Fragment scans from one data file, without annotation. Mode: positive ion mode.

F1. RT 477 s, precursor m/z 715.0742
705.476 / 247
699.453 / 234
529.691 / 208
505.074 / 303
478.575 / 218
478.070 / 221
452.296 / 211
445.973 / 220
402.011 / 208
398.767 / 261
390.017 / 214
377.920 / 242
359.236 / 251
356.739 / 223
337.228 / 216
333.232 / 228
177.113 / 351
176.109 / 208
140.092 / 206
133.089 / 279
133.087 / 1000
131.091 / 213
117.091 / 221
109.076 / 355
103.078 / 225
103.076 / 223
101.061 / 408
101.060 / 346

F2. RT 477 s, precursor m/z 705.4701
471.566 / 104
430.305 / 102
419.474 / 110
386.021 / 127
368.757 / 104
361.011 / 110
353.909 / 128
344.886 / 101
337.228 / 101
287.696 / 132
177.117 / 110
147.105 / 165
147.103 / 145
138.097 / 145
138.090 / 114
133.091 / 129
133.089 / 573
133.087 / 1000
129.094 / 185
129.092 / 102
109.078 / 181
109.076 / 184
103.078 / 181
103.076 / 286
102.069 / 237
102.068 / 200
101.061 / 135
101.060 / 104

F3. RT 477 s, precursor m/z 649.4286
513.146 / 277
485.827 / 266
468.972 / 285
468.315 / 283
459.306 / 264
441.293 / 274
422.779 / 285
418.788 / 292
407.275 / 302
375.007 / 270
373.750 / 274
368.238 / 319
320.225 / 313
293.198 / 294
235.161 / 345
168.111 / 396
146.097 / 381
133.091 / 319
133.089 / 630
133.087 / 1000
129.094 / 428
116.084 / 300
109.078 / 481
109.076 / 873
103.079 / 411
103.078 / 375
103.076 / 707
102.069 / 724

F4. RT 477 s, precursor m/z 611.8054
429.492 / 271
427.291 / 314
409.878 / 308
408.258 / 267
371.459 / 271
333.902 / 424
283.865 / 298
279.178 / 306
182.123 / 380
179.131 / 279
173.119 / 285
147.107 / 295
147.105 / 562
133.091 / 285
133.089 / 1000
133.087 / 894
131.091 / 329
129.094 / 304
129.092 / 374
124.084 / 349
124.082 / 341
117.091 / 298
109.076 / 946
103.078 / 300
103.073 / 430
101.063 / 318
101.061 / 310
99.082 / 273

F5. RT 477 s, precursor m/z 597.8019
559.365 / 318
500.001 / 304
427.788 / 380
395.900 / 250
380.757 / 337
354.900 / 249
338.896 / 252
336.894 / 243
308.208 / 279
307.881 / 289
298.875 / 269
286.200 / 243
220.152 / 269
177.117 / 350
177.115 / 458
177.113 / 293
133.089 / 1000
133.087 / 943
133.085 / 432
129.094 / 266
129.092 / 576
124.082 / 386
109.076 / 829
103.078 / 328
103.076 / 511
102.069 / 947
102.068 / 704
101.061 / 602

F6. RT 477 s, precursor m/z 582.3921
471.823 / 327
398.934 / 341
376.922 / 325
375.757 / 319
338.736 / 316
279.183 / 485
249.180 / 332
245.165 / 369
244.828 / 352
220.152 / 347
204.137 / 347
192.133 / 319
177.117 / 343
177.113 / 409
147.103 / 566
147.102 / 396
133.091 / 319
133.089 / 1000
133.087 / 918
133.085 / 305
131.093 / 456
129.094 / 376
109.078 / 628
109.076 / 628
103.076 / 425
103.075 / 606
102.068 / 427
101.061 / 524

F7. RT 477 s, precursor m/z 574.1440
572.368 / 304
488.345 / 307
428.036 / 300
416.263 / 317
383.241 / 381
366.230 / 297
360.753 / 317
352.241 / 365
338.730 / 309
334.214 / 345
319.888 / 338
319.222 / 319
289.990 / 304
278.755 / 326
274.183 / 321
268.162 / 329
208.155 / 321
177.115 / 300
147.103 / 372
133.091 / 513
133.089 / 369
133.087 / 1000
131.089 / 621
109.076 / 576
103.078 / 506
103.076 / 583
101.061 / 823
101.060 / 381

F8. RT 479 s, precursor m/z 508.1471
504.346 / 371
492.296 / 406
461.942 / 376
456.767 / 515
427.271 / 490
424.734 / 386
421.282 / 421
419.908 / 644
415.258 / 366
366.224 / 480
342.223 / 436
311.209 / 391
308.713 / 678
297.683 / 495
293.201 / 366
290.184 / 406
278.856 / 683
275.168 / 421
268.203 / 906
246.810 / 614
225.817 / 579
210.121 / 510
201.112 / 436
195.124 / 505
147.103 / 1000
129.092 / 332
124.080 / 456
118.030 / 555

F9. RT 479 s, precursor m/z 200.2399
200.243 / 337
200.241 / 1000
200.239 / 550
200.236 / 427
116.147 / 189

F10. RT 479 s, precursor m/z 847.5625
847.562 / 534
841.899 / 474
498.666 / 239
480.333 / 279
478.565 / 406
424.936 / 230
314.717 / 252
219.128 / 279
199.122 / 271
153.105 / 268
151.084 / 268
147.103 / 949
147.102 / 420
145.109 / 239
133.091 / 417
133.089 / 986
133.087 / 1000
131.109 / 230
131.071 / 385
129.092 / 412
109.076 / 604
109.075 / 255
105.080 / 244
103.079 / 268
103.078 / 241
101.064 / 268
101.063 / 371
101.060 / 385

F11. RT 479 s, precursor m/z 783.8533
672.416 / 251
626.085 / 231
475.651 / 262
443.750 / 239
399.269 / 276
382.934 / 426
332.218 / 247
331.216 / 250
327.216 / 235
301.196 / 239
287.208 / 231
235.156 / 349
177.115 / 680
175.114 / 241
160.105 / 292
143.108 / 270
133.091 / 566
133.089 / 1000
133.087 / 412
133.085 / 643
129.094 / 538
124.084 / 229
115.079 / 229
109.075 / 343
103.079 / 564
103.078 / 337
103.076 / 243
102.071 / 359

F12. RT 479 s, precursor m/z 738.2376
559.616 / 236
490.317 / 252
469.300 / 273
450.976 / 268
416.286 / 248
411.775 / 241
398.016 / 257
390.770 / 298
337.225 / 246
332.875 / 241
309.222 / 292
284.857 / 245
161.121 / 275
134.090 / 282
133.089 / 805
133.087 / 1000
131.093 / 317
129.096 / 266
117.089 / 314
116.084 / 364
109.075 / 257
105.057 / 296
103.079 / 495
103.078 / 381
102.069 / 289
102.068 / 752
101.060 / 261
99.081 / 332

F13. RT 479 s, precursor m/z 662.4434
537.847 / 181
508.899 / 189
468.725 / 235
453.298 / 171
412.952 / 171
380.458 / 198
377.926 / 276
372.258 / 173
371.252 / 179
355.034 / 175
340.226 / 325
333.905 / 175
221.140 / 234
177.115 / 720
147.107 / 206
133.089 / 396
133.087 / 1000
133.085 / 244
129.094 / 210
129.092 / 179
124.080 / 171
117.093 / 274
109.078 / 364
109.076 / 393
103.078 / 352
103.076 / 207
102.069 / 410
102.068 / 551

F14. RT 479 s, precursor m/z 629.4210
549.323 / 323
548.353 / 298
417.276 / 307
401.267 / 315
338.227 / 330
235.156 / 357
177.115 / 408
147.105 / 540
147.103 / 387
133.091 / 443
133.089 / 824
133.087 / 975
133.085 / 567
131.091 / 853
129.092 / 338
124.084 / 300
124.082 / 559
109.078 / 765
109.076 / 462
103.079 / 311
103.078 / 1000
103.076 / 676
103.075 / 323
102.071 / 395
102.068 / 851
102.063 / 292
101.061 / 706
101.060 / 431

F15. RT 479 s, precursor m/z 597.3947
493.594 / 269
425.777 / 278
406.268 / 340
401.026 / 264
393.662 / 329
390.021 / 278
381.924 / 296
376.999 / 351
371.758 / 347
343.713 / 300
342.232 / 416
329.223 / 276
324.222 / 331
315.219 / 385
312.711 / 298
307.709 / 467
294.200 / 327
275.171 / 362
273.859 / 264
205.148 / 358
177.115 / 609
147.103 / 389
133.089 / 1000
133.087 / 829
116.084 / 264
103.076 / 311
102.069 / 589
102.068 / 547

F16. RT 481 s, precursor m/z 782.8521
723.359 / 203
571.363 / 219
544.383 / 217
535.347 / 223
513.658 / 196
502.343 / 182
416.957 / 196
403.273 / 246
392.938 / 219
377.259 / 188
373.243 / 165
357.883 / 171
338.236 / 182
301.712 / 184
206.147 / 165
191.132 / 202
169.117 / 192
160.113 / 217
153.103 / 203
147.107 / 172
147.103 / 244
133.089 / 1000
133.087 / 180
131.086 / 264
124.084 / 180
103.076 / 260
103.073 / 176
102.068 / 180

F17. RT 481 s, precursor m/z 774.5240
774.534 / 763
774.521 / 534
613.066 / 219
498.656 / 473
475.996 / 251
415.786 / 279
398.268 / 353
345.737 / 240
301.712 / 272
193.147 / 297
177.115 / 424
147.102 / 223
145.083 / 247
141.092 / 286
133.091 / 781
133.089 / 1000
133.087 / 279
132.077 / 300
129.094 / 297
124.084 / 424
116.086 / 350
109.078 / 417
109.076 / 745
109.075 / 286
103.079 / 251
103.078 / 537
103.076 / 520
101.060 / 297

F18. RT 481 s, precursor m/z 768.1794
768.183 / 206
720.807 / 185
514.687 / 226
512.341 / 157
491.833 / 181
475.820 / 196
430.288 / 224
392.935 / 234
388.910 / 185
364.255 / 208
353.247 / 222
352.748 / 230
313.687 / 232
302.874 / 204
250.171 / 167
247.153 / 181
191.129 / 175
153.107 / 200
153.103 / 208
147.105 / 216
138.099 / 188
133.091 / 212
133.089 / 296
133.087 / 1000
132.081 / 183
131.091 / 200
101.061 / 169
99.082 / 173

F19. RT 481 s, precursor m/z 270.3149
270.322 / 566
270.319 / 1000
270.317 / 470
270.314 / 296
270.275 / 12

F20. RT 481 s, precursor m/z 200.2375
200.241 / 828
200.239 / 1000
116.144 / 115
116.142 / 48

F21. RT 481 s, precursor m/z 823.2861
645.426 / 156
605.907 / 196
601.388 / 172
590.375 / 167
507.104 / 163
351.722 / 159
338.730 / 168
241.146 / 261
177.119 / 198
177.117 / 297
177.115 / 337
177.113 / 172
147.103 / 362
147.102 / 158
133.091 / 460
133.089 / 1000
133.087 / 326
131.091 / 342
129.094 / 288
127.073 / 181
124.086 / 159
124.084 / 154
115.075 / 174
115.074 / 192
109.078 / 158
105.095 / 212
103.076 / 487
101.060 / 188

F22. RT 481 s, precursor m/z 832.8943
832.890 / 484
724.477 / 368
611.412 / 348
585.363 / 232
561.865 / 203
512.849 / 219
492.321 / 252
467.286 / 274
425.281 / 242
423.279 / 203
381.254 / 245
365.756 / 216
360.243 / 226
346.246 / 384
337.225 / 203
329.734 / 235
177.119 / 223
177.115 / 377
141.096 / 242
133.091 / 261
133.089 / 348
133.087 / 845
129.094 / 297
124.082 / 700
117.093 / 226
103.078 / 423
103.076 / 200
102.069 / 1000

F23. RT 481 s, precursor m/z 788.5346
788.543 / 412
788.534 / 518
788.529 / 254
782.771 / 221
645.775 / 219
562.370 / 227
523.978 / 250
487.068 / 270
470.657 / 223
376.934 / 214
221.140 / 259
168.111 / 214
147.103 / 313
146.097 / 491
145.088 / 270
133.091 / 268
133.089 / 1000
133.087 / 457
133.085 / 750
131.091 / 216
131.086 / 392
129.094 / 466
124.084 / 250
117.095 / 487
103.076 / 471
102.069 / 529
102.068 / 457
101.061 / 248

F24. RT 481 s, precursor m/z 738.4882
686.793 / 355
465.658 / 429
455.312 / 368
416.957 / 365
410.794 / 402
397.276 / 817
397.269 / 344
395.256 / 388
393.944 / 402
372.926 / 521
357.919 / 432
351.239 / 392
347.912 / 662
343.238 / 554
337.721 / 388
315.219 / 348
307.216 / 358
289.186 / 382
205.148 / 355
203.138 / 344
191.134 / 365
138.097 / 375
133.089 / 1000
133.087 / 676
109.076 / 662
103.078 / 523
103.075 / 419
101.061 / 784

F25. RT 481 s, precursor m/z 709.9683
700.197 / 584
694.713 / 470
688.222 / 1000
687.725 / 470
683.207 / 557
678.688 / 630
667.442 / 603
525.328 / 457
482.333 / 493
462.812 / 575
411.784 / 466
392.067 / 607
389.253 / 598
380.267 / 493
372.252 / 493
350.227 / 584
338.230 / 548
334.968 / 539
288.861 / 548
246.163 / 475
177.115 / 708
168.070 / 548
149.024 / 502
133.089 / 553
129.094 / 452
109.076 / 493
102.069 / 653
101.060 / 635

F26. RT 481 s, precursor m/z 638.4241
554.606 / 262
506.303 / 324
445.476 / 243
439.069 / 243
400.865 / 276
396.775 / 277
356.247 / 234
351.230 / 258
335.984 / 236
279.191 / 265
264.181 / 230
248.165 / 236
240.158 / 289
226.155 / 257
177.115 / 600
177.113 / 303
147.105 / 314
147.103 / 260
133.091 / 496
133.089 / 672
133.087 / 1000
129.094 / 258
109.076 / 312
103.076 / 341
102.069 / 291
102.068 / 237
101.060 / 425
99.084 / 244

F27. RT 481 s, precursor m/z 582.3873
397.937 / 148
356.748 / 146
354.228 / 143
265.166 / 134
256.183 / 190
254.844 / 141
244.833 / 165
235.156 / 151
230.136 / 150
177.117 / 176
160.109 / 149
153.105 / 161
147.103 / 165
133.091 / 141
133.089 / 1000
133.087 / 764
133.085 / 277
131.089 / 186
131.075 / 135
116.083 / 252
109.088 / 140
109.078 / 231
109.076 / 214
103.078 / 157
103.076 / 323
103.075 / 181
101.063 / 184
101.061 / 551

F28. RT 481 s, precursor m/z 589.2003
562.697 / 306
491.003 / 441
462.298 / 324
441.805 / 478
411.775 / 348
410.871 / 314
388.935 / 314
377.754 / 414
373.265 / 319
335.237 / 314
334.202 / 496
327.897 / 309
322.216 / 346
312.010 / 301
278.853 / 364
275.937 / 314
264.184 / 364
239.150 / 346
205.148 / 324
147.103 / 372
147.102 / 501
133.089 / 921
133.087 / 1000
131.064 / 346
129.094 / 609
129.092 / 383
103.078 / 480
101.061 / 303

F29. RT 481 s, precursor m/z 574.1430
509.851 / 574
433.263 / 629
427.291 / 532
381.933 / 495
371.255 / 477
361.005 / 546
347.729 / 565
341.899 / 537
333.206 / 565
331.216 / 472
323.895 / 514
314.852 / 500
302.874 / 463
296.971 / 597
287.691 / 574
268.848 / 477
177.117 / 602
173.119 / 625
153.103 / 843
133.089 / 1000
133.087 / 754
131.104 / 514
129.094 / 621
111.038 / 537
103.075 / 699
102.069 / 940
101.063 / 782
99.081 / 602

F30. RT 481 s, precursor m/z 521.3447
425.271 / 406
409.734 / 541
331.714 / 416
317.857 / 470
313.838 / 497
302.676 / 476
298.793 / 773
289.210 / 514
279.193 / 313
254.151 / 427
252.925 / 600
250.836 / 557
247.146 / 406
242.168 / 530
213.783 / 567
182.126 / 449
177.121 / 362
147.105 / 741
146.097 / 1000
143.108 / 319
133.091 / 346
133.087 / 351
131.089 / 395
118.097 / 605
109.078 / 497
102.069 / 514
102.068 / 638
101.096 / 497

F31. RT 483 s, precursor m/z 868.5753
866.915 / 278
866.911 / 273
866.585 / 535
866.580 / 192
860.900 / 412
751.933 / 428
716.448 / 543
698.797 / 359
551.856 / 237
490.331 / 318
480.322 / 331
461.806 / 294
352.914 / 339
221.142 / 245
177.113 / 494
158.090 / 445
147.109 / 241
138.096 / 184
133.089 / 886
133.087 / 1000
133.085 / 192
131.131 / 188
131.109 / 208
130.096 / 273
129.092 / 678
117.093 / 310
115.074 / 343
102.069 / 249

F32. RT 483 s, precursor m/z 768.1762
744.468 / 426
691.107 / 426
641.397 / 554
639.450 / 374
603.404 / 508
601.892 / 431
514.350 / 441
511.844 / 328
469.944 / 539
469.300 / 477
451.970 / 323
399.266 / 354
377.272 / 482
305.211 / 508
293.195 / 436
257.150 / 605
235.154 / 539
206.136 / 574
205.145 / 415
191.132 / 359
177.115 / 349
174.124 / 400
146.097 / 415
133.087 / 1000
124.084 / 482
103.078 / 569
101.061 / 677
99.082 / 359

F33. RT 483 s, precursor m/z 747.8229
746.250 / 127
746.172 / 144
746.168 / 176
746.159 / 326
746.155 / 163
746.138 / 158
745.844 / 195
745.516 / 148
652.426 / 116
358.796 / 125
319.185 / 138
312.887 / 161
309.889 / 125
177.108 / 117
173.116 / 145
153.101 / 128
153.097 / 129
147.105 / 271
147.103 / 243
147.102 / 217
133.089 / 1000
133.087 / 945
129.094 / 127
124.079 / 121
109.078 / 185
103.075 / 167
102.069 / 316
101.061 / 128

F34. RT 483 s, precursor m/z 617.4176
474.308 / 125
408.785 / 166
318.215 / 134
226.150 / 119
191.132 / 203
191.129 / 138
177.117 / 180
177.115 / 269
177.113 / 187
147.103 / 151
145.088 / 144
133.092 / 149
133.091 / 322
133.089 / 1000
133.087 / 414
133.085 / 176
131.091 / 232
129.094 / 159
129.092 / 169
124.084 / 196
109.078 / 201
103.079 / 129
103.078 / 206
103.076 / 263
102.069 / 279
101.063 / 226
101.061 / 211
101.060 / 152

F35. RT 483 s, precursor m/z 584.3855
407.065 / 452
399.272 / 562
398.764 / 493
389.765 / 411
357.907 / 589
333.235 / 457
316.717 / 484
306.203 / 448
306.192 / 475
299.695 / 598
293.867 / 457
289.159 / 507
285.187 / 498
240.834 / 416
205.141 / 543
192.789 / 493
182.128 / 411
182.126 / 402
177.115 / 429
177.113 / 411
147.105 / 621
145.105 / 425
133.087 / 1000
129.094 / 909
127.077 / 470
102.069 / 457
101.079 / 443
101.061 / 534

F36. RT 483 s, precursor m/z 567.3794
368.250 / 176
363.911 / 197
339.967 / 194
322.219 / 197
308.217 / 179
283.179 / 184
275.693 / 182
246.818 / 189
227.163 / 169
224.835 / 166
220.152 / 268
209.125 / 230
191.129 / 173
182.123 / 268
173.100 / 177
160.111 / 321
146.097 / 271
138.099 / 268
133.091 / 359
133.089 / 1000
133.087 / 365
131.089 / 272
130.096 / 206
124.084 / 300
109.076 / 337
103.078 / 239
103.076 / 579
101.061 / 284

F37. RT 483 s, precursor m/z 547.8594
540.823 / 568
436.090 / 694
430.242 / 461
414.247 / 515
405.781 / 592
375.883 / 762
328.962 / 451
315.200 / 515
302.784 / 524
294.946 / 534
294.677 / 583
294.208 / 597
290.703 / 543
288.826 / 622
274.181 / 485
259.812 / 646
254.836 / 485
249.172 / 636
230.138 / 587
227.156 / 471
220.161 / 515
210.150 / 510
189.136 / 539
177.113 / 830
133.087 / 932
133.085 / 1000
124.082 / 510
99.084 / 461

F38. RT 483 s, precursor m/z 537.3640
501.324 / 294
492.724 / 258
403.778 / 266
378.922 / 292
364.994 / 370
338.733 / 263
337.733 / 445
323.730 / 325
322.712 / 346
317.212 / 292
316.185 / 255
315.217 / 458
290.857 / 289
289.202 / 385
264.176 / 286
260.932 / 471
260.164 / 268
250.176 / 253
197.784 / 281
190.121 / 273
133.089 / 523
133.087 / 1000
133.085 / 427
124.082 / 253
103.078 / 292
102.069 / 255
101.058 / 255
99.081 / 391

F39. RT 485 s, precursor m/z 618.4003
381.927 / 372
355.100 / 309
347.214 / 303
336.865 / 407
298.193 / 369
285.182 / 353
278.943 / 322
264.179 / 319
255.167 / 360
235.156 / 511
197.131 / 423
191.129 / 379
179.118 / 300
177.117 / 486
177.115 / 1000
160.113 / 334
154.108 / 306
146.095 / 312
143.104 / 417
133.089 / 827
133.087 / 609
133.083 / 429
131.071 / 369
117.091 / 322
103.075 / 306
102.069 / 849
102.068 / 454
101.061 / 315

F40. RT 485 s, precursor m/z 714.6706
440.799 / 103
235.156 / 111
221.137 / 145
191.132 / 118
177.117 / 144
177.115 / 244
161.119 / 106
147.105 / 221
138.101 / 98
133.091 / 265
133.089 / 1000
133.087 / 839
133.085 / 314
131.109 / 123
131.107 / 119
131.091 / 99
129.094 / 120
129.092 / 137
129.090 / 111
124.084 / 153
117.093 / 145
109.076 / 264
103.078 / 238
103.076 / 285
102.069 / 562
102.068 / 104
101.061 / 167
101.060 / 223

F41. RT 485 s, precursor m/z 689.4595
687.800 / 219
685.456 / 410
683.471 / 412
681.552 / 219
581.043 / 219
567.343 / 293
511.580 / 211
510.604 / 222
444.306 / 217
407.674 / 268
385.769 / 209
382.752 / 233
378.264 / 235
311.201 / 295
278.194 / 260
194.143 / 262
147.103 / 250
138.097 / 213
133.091 / 1000
133.089 / 406
129.092 / 315
116.086 / 302
109.078 / 333
109.076 / 286
103.078 / 219
103.076 / 698
102.069 / 636
102.068 / 641

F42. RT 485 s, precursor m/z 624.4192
541.838 / 282
456.277 / 280
421.860 / 274
380.468 / 300
370.997 / 259
369.003 / 294
353.003 / 255
342.238 / 311
330.230 / 296
320.709 / 298
295.188 / 265
286.687 / 340
280.828 / 333
246.148 / 444
235.159 / 372
205.148 / 337
205.145 / 370
191.132 / 430
177.115 / 360
133.091 / 317
133.089 / 613
133.087 / 1000
124.084 / 340
109.076 / 257
103.078 / 488
103.076 / 438
102.068 / 522
101.061 / 352

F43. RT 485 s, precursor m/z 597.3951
559.369 / 234
454.281 / 236
350.733 / 219
347.231 / 231
338.838 / 226
337.222 / 233
324.962 / 224
299.184 / 234
279.196 / 306
264.194 / 312
264.176 / 263
252.147 / 365
240.168 / 333
235.159 / 221
191.132 / 394
191.127 / 326
190.124 / 229
189.133 / 307
177.117 / 331
177.113 / 226
133.091 / 299
133.089 / 650
129.094 / 294
124.084 / 272
109.076 / 482
103.076 / 314
102.066 / 231
101.061 / 1000

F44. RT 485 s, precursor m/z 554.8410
513.336 / 556
492.289 / 459
480.787 / 447
473.049 / 462
392.002 / 496
387.257 / 504
353.898 / 478
345.232 / 455
309.197 / 447
304.185 / 496
299.890 / 470
298.949 / 500
295.850 / 534
295.199 / 451
294.200 / 635
279.846 / 447
223.149 / 507
219.145 / 793
161.121 / 752
160.111 / 586
146.097 / 955
133.091 / 478
133.089 / 466
133.087 / 579
131.091 / 707
117.095 / 489
103.076 / 681
102.068 / 1000

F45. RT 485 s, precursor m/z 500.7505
496.798 / 434
490.317 / 424
477.794 / 398
453.261 / 383
451.265 / 311
399.259 / 536
372.761 / 485
372.209 / 505
280.851 / 464
271.180 / 536
270.839 / 469
229.144 / 479
222.135 / 434
220.149 / 786
211.146 / 332
199.095 / 393
177.115 / 1000
175.064 / 316
173.121 / 388
171.103 / 311
160.111 / 648
153.105 / 464
139.054 / 500
133.078 / 301
131.091 / 439
131.073 / 459
103.079 / 377
100.077 / 398

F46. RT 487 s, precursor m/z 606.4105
511.301 / 495
493.068 / 677
386.266 / 586
367.268 / 518
367.208 / 591
366.245 / 527
353.898 / 609
352.724 / 536
347.718 / 504
346.731 / 527
327.820 / 495
326.953 / 673
323.209 / 514
291.936 / 473
276.197 / 555
244.174 / 568
226.150 / 655
147.103 / 791
134.092 / 473
133.091 / 845
133.089 / 1000
133.085 / 536
129.092 / 836
129.090 / 518
116.084 / 504
103.071 / 586
102.071 / 950
101.061 / 741

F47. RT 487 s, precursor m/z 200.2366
200.239 / 1000
200.236 / 232
117.149 / 121
116.144 / 74

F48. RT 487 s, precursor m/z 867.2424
867.255 / 88
867.250 / 143
861.578 / 94
861.239 / 101
803.859 / 117
601.423 / 138
441.290 / 108
412.285 / 110
189.151 / 104
177.113 / 255
147.107 / 186
146.097 / 91
138.099 / 115
133.089 / 372
133.087 / 1000
131.109 / 97
131.073 / 104
129.092 / 108
124.084 / 245
115.077 / 102
109.078 / 419
109.076 / 128
103.076 / 164
103.075 / 88
102.069 / 225
102.068 / 225
101.060 / 95
99.085 / 158

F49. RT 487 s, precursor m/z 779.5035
487.811 / 73
410.282 / 73
348.251 / 78
333.896 / 86
301.207 / 83
249.170 / 74
191.134 / 81
191.129 / 77
153.105 / 143
147.103 / 119
138.099 / 100
138.097 / 92
133.091 / 276
133.089 / 503
133.087 / 1000
133.085 / 150
132.112 / 74
129.094 / 117
124.082 / 193
109.078 / 181
109.076 / 318
103.078 / 278
103.076 / 171
103.075 / 74
102.069 / 99
102.068 / 164
101.061 / 157
101.060 / 169

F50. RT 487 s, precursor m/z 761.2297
669.407 / 130
661.275 / 108
613.066 / 103
592.731 / 149
584.396 / 97
580.635 / 102
518.692 / 124
484.999 / 119
387.267 / 121
377.263 / 113
373.255 / 101
346.890 / 102
292.695 / 172
235.156 / 103
212.137 / 152
177.111 / 104
146.093 / 114
133.089 / 1000
133.087 / 400
129.094 / 290
124.082 / 164
117.095 / 100
117.093 / 121
109.078 / 96
103.078 / 152
103.076 / 101
103.075 / 203
102.068 / 169

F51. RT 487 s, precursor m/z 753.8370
751.509 / 352
746.155 / 302
741.492 / 317
738.801 / 299
736.461 / 313
675.788 / 285
658.681 / 366
621.416 / 278
605.405 / 295
582.720 / 413
542.865 / 299
496.090 / 381
489.341 / 278
410.278 / 306
381.251 / 320
372.923 / 395
328.197 / 498
269.839 / 356
221.140 / 299
175.114 / 424
162.125 / 285
145.126 / 292
138.099 / 434
133.089 / 480
133.087 / 1000
109.078 / 359
103.076 / 434
102.069 / 295

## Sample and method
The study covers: Penicillium atramentosum, Vibrio cholerae O1 biovar El Tor
Instrument: timsTOF fleX
Preparation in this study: LC-TIMS-MS/MS and MALDI-TIMS-qTOF imaging on a timsTOF fleX; samples at 1 mg/mL in methanol.
Study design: Raw timsTOF fleX data were converted to open formats (mzML, imzML) with the TIMSCONVERT workflow to preserve ion mobility data. Samples include extracts from Penicillium atramentosum and Vibrio cholerae, alongside a methanol solvent control.
Method: timsTOF fleX
Study: TIMSCONVERT Raw Data LC-TIMS-MS/MS MALDI-TIMS-qTOF-DD MAALDI-TIMS-qTOF-IMS
